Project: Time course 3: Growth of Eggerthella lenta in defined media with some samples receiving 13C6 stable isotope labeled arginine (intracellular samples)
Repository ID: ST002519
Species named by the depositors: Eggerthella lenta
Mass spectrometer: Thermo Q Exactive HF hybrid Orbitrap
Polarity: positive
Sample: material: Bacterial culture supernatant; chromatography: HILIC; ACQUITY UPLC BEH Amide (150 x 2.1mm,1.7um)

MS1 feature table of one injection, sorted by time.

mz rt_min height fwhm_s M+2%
158.154 8.47 2.3e4 9 -
74.060 8.48 1.4e5 5 -
223.988 8.48 9.8e4 65 -
196.151 8.48 5.4e4 12 -
195.123 8.48 5.2e4 28 -
214.312 8.48 4.0e4 8 -
158.964 8.48 3.9e4 9 -
217.082 8.48 3.1e4 25 -
118.123 8.48 2.6e4 10 -
106.050 8.49 5.1e4 8 -
158.020 8.50 5.9e4 14 -
220.170 8.51 3.7e4 11 -
155.118 8.51 2.9e4 41 -
188.129 8.51 2.9e4 6 -
78.042 8.52 4.7e4 6 -
214.029 8.54 1.8e5 5 -
139.050 8.54 3.9e4 3 -
518.318 8.54 2.4e4 10 -
218.153 8.55 5.1e4 12 -
91.058 8.55 2.9e4 14 -
214.144 8.56 1.9e5 3 -
213.208 8.56 7.9e4 8 -
208.181 8.56 4.8e4 6 -
263.900 8.56 4.2e4 6 -
91.042 8.56 3.4e4 18 -
313.882 8.56 3.1e4 34 -
540.834 8.56 2.6e4 6 -
69.070 8.56 2.5e4 29 -
70.065 8.57 1.9e5 5 -
105.045 8.57 1.7e5 5 -
196.180 8.57 1.6e5 11 -
215.104 8.57 1.0e5 6 -
198.195 8.57 6.8e4 14 -
132.108 8.57 3.6e4 10 -
143.090 8.57 2.6e4 5 -
161.026 8.57 2.5e4 19 -
120.104 8.58 2.2e5 21 -
106.050 8.58 8.1e4 4 -
492.817 8.58 7.0e4 4 -
471.797 8.58 5.4e4 8 -
166.098 8.58 3.5e4 28 -
154.123 8.58 2.6e4 16 -
140.997 8.58 2.6e4 3 -
133.099 8.58 2.3e4 24 -
367.992 8.59 1.3e5 4 -
231.111 8.60 1.4e5 15 -
389.974 8.60 7.5e4 6 -
73.089 8.60 2.8e4 12 -
195.400 8.60 2.7e4 4 -
196.944 8.60 2.4e4 17 -
214.126 8.61 1.1e5 4 -
214.057 8.61 9.9e4 25 -
215.035 8.61 3.9e4 84 -
215.157 8.61 3.2e4 6 -
69.045 8.61 2.5e4 21 -
225.206 8.61 2.3e4 8 -
538.800 8.61 2.3e4 6 -
214.050 8.62 8.2e4 14 -
132.104 8.62 7.3e4 6 -
146.097 8.62 2.8e4 15 -
143.118 8.62 2.7e4 43 -
196.180 8.63 1.9e5 10 -
74.060 8.64 1.4e5 7 -
196.119 8.64 6.5e4 39 -
263.900 8.64 5.1e4 41 -
274.274 8.64 4.2e4 42 -
159.969 8.64 3.7e4 14 -
158.964 8.64 3.4e4 41 -
304.894 8.64 2.7e4 4 -
156.102 8.64 2.4e4 7 -
518.318 8.64 2.2e4 3 -
86.060 8.65 1.4e5 32 -
90.977 8.65 1.3e5 30 -
197.168 8.65 9.5e4 21 -
119.086 8.65 7.7e4 14 -
196.152 8.65 6.8e4 20 -
250.178 8.65 6.4e4 14 -
195.123 8.65 4.4e4 26 -
159.027 8.65 4.1e4 19 -
229.200 8.65 3.9e4 6 -
214.313 8.65 3.3e4 3 -
218.084 8.65 3.2e4 24 -
109.076 8.65 3.0e4 19 -
170.129 8.65 2.7e4 11 -
81.034 8.65 2.4e4 17 -
145.170 8.65 2.4e4 28 -
196.159 8.66 2.1e5 106 -
88.076 8.66 1.8e5 10 -
200.075 8.66 4.5e4 16 -
239.150 8.66 3.6e4 6 -
184.134 8.66 3.0e4 18 -
150.014 8.66 2.8e4 6 -
86.098 8.66 2.6e4 10 -
231.103 8.67 7.0e4 64 -
78.042 8.67 5.3e4 9 -
139.050 8.67 3.9e4 4 -
214.045 8.69 5.2e4 13 -
220.170 8.69 3.8e4 15 -
171.113 8.69 2.7e4 59 -
214.030 8.71 2.4e5 8 -
